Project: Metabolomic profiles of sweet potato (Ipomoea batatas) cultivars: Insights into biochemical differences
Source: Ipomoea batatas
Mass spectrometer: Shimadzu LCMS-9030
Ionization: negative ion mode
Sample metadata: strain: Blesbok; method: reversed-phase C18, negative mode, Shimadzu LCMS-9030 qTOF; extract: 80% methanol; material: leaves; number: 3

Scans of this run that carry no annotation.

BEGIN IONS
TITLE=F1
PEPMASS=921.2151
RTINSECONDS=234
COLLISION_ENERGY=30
405.0868 100
END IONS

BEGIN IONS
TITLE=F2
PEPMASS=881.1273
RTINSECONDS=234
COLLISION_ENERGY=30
285.0398 32
364.9977 100
515.1226 11
516.1191 5
END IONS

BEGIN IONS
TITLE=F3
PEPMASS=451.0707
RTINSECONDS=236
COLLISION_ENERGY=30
241.0086 24
294.0511 39
326.0811 36
341.1027 38
451.0702 100
END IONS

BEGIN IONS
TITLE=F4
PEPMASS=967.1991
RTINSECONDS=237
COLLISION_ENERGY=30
451.0710 100
451.1609 4
END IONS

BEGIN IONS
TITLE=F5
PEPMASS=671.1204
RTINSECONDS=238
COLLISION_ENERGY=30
135.0457 8
161.0254 4
173.0450 30
179.0346 45
191.0563 92
204.0486 5
216.0119 26
247.0547 68
260.0030 12
273.0339 100
291.0442 29
317.0238 19
335.0344 44
335.0789 14
353.0881 73
434.0576 6
465.1023 6
509.0880 94
627.1376 4
671.1217 12
END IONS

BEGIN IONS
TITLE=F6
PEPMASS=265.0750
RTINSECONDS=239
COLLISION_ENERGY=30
108.5738 100
END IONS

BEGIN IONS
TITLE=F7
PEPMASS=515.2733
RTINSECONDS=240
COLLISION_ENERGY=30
135.0448 23
155.0349 5
161.0242 5
173.0452 74
179.0347 100
191.0559 98
353.0881 34
END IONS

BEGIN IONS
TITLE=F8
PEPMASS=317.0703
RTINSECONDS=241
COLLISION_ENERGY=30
109.7992 100
END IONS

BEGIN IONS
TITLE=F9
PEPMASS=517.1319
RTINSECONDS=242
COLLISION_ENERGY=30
133.0291 9
135.0449 10
161.0242 100
173.0451 11
174.0494 5
175.0497 4
179.0347 24
180.0374 4
181.0397 6
191.0559 20
192.0595 6
193.0598 6
355.0929 5
473.1480 11
END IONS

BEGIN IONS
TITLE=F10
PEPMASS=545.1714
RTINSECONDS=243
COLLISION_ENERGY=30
161.0238 35
179.0339 10
191.0561 6
295.1228 9
365.1284 5
383.1382 100
457.1599 9
END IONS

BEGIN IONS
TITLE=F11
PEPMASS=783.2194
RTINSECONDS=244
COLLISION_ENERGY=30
267.0912 100
END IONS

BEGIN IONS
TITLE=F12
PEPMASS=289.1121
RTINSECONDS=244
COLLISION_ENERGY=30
289.1096 100
END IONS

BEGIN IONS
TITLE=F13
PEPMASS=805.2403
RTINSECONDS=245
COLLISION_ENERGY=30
289.0735 13
289.1115 100
END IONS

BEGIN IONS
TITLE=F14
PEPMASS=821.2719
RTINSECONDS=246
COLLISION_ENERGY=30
289.1119 100
289.2178 5
END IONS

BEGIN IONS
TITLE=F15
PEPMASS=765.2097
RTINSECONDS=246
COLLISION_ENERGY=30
267.0907 100
523.2175 7
765.2073 21
END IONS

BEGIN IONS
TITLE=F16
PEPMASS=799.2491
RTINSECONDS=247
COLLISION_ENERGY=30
267.0909 100
267.1910 5
289.1124 6
END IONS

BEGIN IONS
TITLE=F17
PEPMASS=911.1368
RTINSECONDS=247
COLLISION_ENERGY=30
289.1114 8
315.0512 82
395.0085 100
END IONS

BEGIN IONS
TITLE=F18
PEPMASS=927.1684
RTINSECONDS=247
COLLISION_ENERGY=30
289.1122 13
290.1118 4
315.0513 90
395.0081 100
END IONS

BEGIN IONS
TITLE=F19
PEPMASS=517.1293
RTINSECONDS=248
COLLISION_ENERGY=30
135.0457 9
161.0239 100
173.0448 12
179.0357 21
180.0381 12
191.0576 17
192.0581 17
193.0590 14
473.1414 10
487.1666 6
END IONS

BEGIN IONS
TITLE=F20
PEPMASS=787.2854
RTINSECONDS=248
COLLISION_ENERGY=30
267.0912 5
289.0727 4
289.1120 100
END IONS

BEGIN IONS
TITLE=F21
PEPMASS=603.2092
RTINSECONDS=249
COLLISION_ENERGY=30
173.0456 100
179.0345 7
187.1344 12
191.0565 13
223.1352 15
267.0936 7
267.1248 6
289.1097 6
361.1872 83
423.1312 16
441.1455 34
441.1783 32
523.2178 4
585.1627 5
END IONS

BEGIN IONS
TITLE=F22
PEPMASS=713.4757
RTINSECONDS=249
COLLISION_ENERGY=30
289.1116 18
395.0072 7
677.5018 3
713.4766 100
END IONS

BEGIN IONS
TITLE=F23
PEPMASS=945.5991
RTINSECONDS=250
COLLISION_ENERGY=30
267.0932 100
267.1755 6
END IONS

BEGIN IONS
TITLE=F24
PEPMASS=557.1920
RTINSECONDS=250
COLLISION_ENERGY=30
256.9953 6
267.0910 2
289.1120 4
315.0552 4
395.0094 4
441.0013 1
557.1917 100
END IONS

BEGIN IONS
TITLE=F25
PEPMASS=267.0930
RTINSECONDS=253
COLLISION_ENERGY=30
141.1269 26
187.1341 100
END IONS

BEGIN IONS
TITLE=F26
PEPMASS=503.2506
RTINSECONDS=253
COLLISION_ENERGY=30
403.3056 100
END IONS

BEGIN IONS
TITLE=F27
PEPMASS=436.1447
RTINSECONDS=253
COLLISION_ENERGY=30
164.0718 100
END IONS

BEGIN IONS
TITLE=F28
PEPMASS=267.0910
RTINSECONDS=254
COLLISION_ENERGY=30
187.1339 100
END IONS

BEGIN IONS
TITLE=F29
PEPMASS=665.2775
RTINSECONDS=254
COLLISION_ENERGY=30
135.0457 11
161.0243 49
162.0276 8
179.0341 17
579.2735 4
620.2814 4
621.2864 100
665.2833 18
END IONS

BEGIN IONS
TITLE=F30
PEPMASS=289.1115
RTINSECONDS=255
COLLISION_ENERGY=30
186.0691 52
187.0434 46
187.0762 74
200.0475 51
289.1136 100
END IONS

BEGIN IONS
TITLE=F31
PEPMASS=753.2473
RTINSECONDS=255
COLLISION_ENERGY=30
161.0212 5
565.2479 11
591.2746 6
616.1622 56
630.1747 33
641.2582 14
673.2862 11
721.2107 7
721.2245 7
753.2460 100
END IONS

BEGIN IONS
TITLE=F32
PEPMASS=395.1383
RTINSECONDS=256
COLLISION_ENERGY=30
121.0302 17
138.9704 4
165.0190 100
193.0133 14
207.0282 5
269.0474 5
271.0242 12
287.0560 6
297.0406 4
300.0277 56
315.0508 95
395.1388 54
END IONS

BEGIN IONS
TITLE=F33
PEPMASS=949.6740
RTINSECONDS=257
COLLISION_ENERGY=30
903.6683 100
903.8456 7
949.6755 14
END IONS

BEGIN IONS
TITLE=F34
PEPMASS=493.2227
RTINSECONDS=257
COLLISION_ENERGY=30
113.0243 10
133.0281 17
134.0373 6
135.0457 10
161.0235 100
211.1346 6
315.1793 15
447.2231 18
END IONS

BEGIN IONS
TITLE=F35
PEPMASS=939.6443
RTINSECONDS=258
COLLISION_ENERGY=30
379.0110 1
903.6544 2
939.6436 100
END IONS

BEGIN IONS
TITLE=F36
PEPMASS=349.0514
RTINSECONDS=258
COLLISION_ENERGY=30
161.0075 9
174.0012 22
188.0150 11
201.9980 23
202.0337 13
202.8288 5
221.0300 6
230.0272 13
234.0234 100
247.0325 11
248.0384 8
250.0531 16
262.0551 19
END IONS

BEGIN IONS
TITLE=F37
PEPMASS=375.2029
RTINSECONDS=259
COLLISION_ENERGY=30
195.1391 100
END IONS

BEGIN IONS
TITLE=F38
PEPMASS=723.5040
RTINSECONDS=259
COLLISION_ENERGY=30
677.4980 100
END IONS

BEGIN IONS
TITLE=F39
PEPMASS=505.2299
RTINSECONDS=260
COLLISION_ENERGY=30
195.1388 18
205.1246 16
223.1346 100
253.0938 14
300.0279 7
END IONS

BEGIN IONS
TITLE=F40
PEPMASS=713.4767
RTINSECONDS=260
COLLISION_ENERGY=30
173.0448 4
677.4966 12
713.4742 100
END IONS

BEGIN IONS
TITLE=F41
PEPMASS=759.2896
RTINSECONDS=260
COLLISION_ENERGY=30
412.1682 5
516.2153 20
546.1895 27
560.2062 43
565.2390 7
592.2316 37
607.2584 38
623.2540 10
639.2820 32
651.2465 28
683.2719 100
715.2905 21
END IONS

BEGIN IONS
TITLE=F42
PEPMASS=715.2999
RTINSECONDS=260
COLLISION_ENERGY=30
478.5541 18
546.1874 18
547.2309 24
560.2038 66
592.2287 24
607.2559 51
639.2817 28
683.2772 100
715.3028 19
END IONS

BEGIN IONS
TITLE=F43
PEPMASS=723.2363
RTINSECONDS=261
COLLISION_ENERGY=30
488.1798 4
520.2089 5
528.1454 27
567.2626 6
601.1752 12
611.2535 12
643.2779 8
677.4989 65
723.2348 100
END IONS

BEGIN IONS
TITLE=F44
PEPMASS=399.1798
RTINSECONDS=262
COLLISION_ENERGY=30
199.1335 100
END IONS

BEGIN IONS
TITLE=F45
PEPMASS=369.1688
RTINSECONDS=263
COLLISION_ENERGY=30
155.1454 7
183.1391 6
201.1496 100
END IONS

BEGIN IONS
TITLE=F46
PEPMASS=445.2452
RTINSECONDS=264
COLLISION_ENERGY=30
161.0241 100
END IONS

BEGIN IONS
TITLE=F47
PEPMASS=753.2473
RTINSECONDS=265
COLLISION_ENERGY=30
309.2076 7
397.1340 9
518.1907 7
536.2031 7
550.2224 8
565.2447 11
616.1638 67
630.1754 20
641.2605 9
721.2229 7
753.2460 100
END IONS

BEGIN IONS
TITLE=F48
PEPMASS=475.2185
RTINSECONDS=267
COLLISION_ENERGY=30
468.0117 100
END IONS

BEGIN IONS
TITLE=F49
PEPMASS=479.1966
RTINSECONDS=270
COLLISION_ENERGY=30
177.0416 17
256.9992 35
479.1967 100
END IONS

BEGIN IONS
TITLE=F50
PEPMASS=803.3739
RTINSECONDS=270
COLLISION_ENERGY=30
315.1818 23
357.1908 41
771.2907 100
END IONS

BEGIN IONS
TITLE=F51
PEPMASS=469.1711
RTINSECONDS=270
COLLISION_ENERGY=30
127.0006 100
161.0237 34
161.0465 72
END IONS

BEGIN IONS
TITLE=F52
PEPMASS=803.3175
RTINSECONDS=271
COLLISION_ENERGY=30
315.1816 13
357.1950 17
771.2895 100
803.3182 19
END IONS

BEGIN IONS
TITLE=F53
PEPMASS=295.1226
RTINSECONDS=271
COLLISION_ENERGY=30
215.1647 100
END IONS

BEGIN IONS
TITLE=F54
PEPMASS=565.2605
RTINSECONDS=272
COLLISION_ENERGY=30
148.0437 18
164.0710 16
190.0536 64
206.0825 29
358.1688 18
374.1955 19
565.2628 100
END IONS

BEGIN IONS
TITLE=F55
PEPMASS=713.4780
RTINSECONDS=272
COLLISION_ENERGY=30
295.3138 4
549.2981 46
713.4763 100
END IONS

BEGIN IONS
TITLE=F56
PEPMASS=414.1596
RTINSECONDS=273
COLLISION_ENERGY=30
147.0453 33
164.0734 100
164.1390 4
164.8237 5
206.0859 11
334.2025 33
END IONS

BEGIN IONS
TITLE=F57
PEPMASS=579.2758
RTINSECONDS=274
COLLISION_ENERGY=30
161.0241 100
579.2814 45
END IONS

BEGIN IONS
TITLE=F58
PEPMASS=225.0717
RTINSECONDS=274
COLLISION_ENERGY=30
111.9391 100
END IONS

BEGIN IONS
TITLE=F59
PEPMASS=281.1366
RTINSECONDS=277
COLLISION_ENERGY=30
183.1392 100
195.1393 74
213.1495 88
END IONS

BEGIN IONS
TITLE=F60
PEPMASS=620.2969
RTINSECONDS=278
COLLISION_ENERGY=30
203.0826 20
206.0827 14
245.0924 27
250.0784 6
311.3439 6
328.0580 19
361.8802 8
374.2003 8
413.2093 34
419.7935 5
602.2883 33
620.2994 100
END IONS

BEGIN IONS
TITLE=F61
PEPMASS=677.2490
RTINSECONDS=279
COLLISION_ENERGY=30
176.0341 43
353.0887 30
500.2019 100
515.1216 21
END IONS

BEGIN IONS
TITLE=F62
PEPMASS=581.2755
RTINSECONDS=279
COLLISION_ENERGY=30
161.0206 50
567.8252 27
581.2716 100
END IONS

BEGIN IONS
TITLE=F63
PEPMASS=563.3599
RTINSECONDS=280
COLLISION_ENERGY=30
133.0292 5
135.0452 5
161.0241 100
179.0346 9
477.2131 7
519.2242 63
END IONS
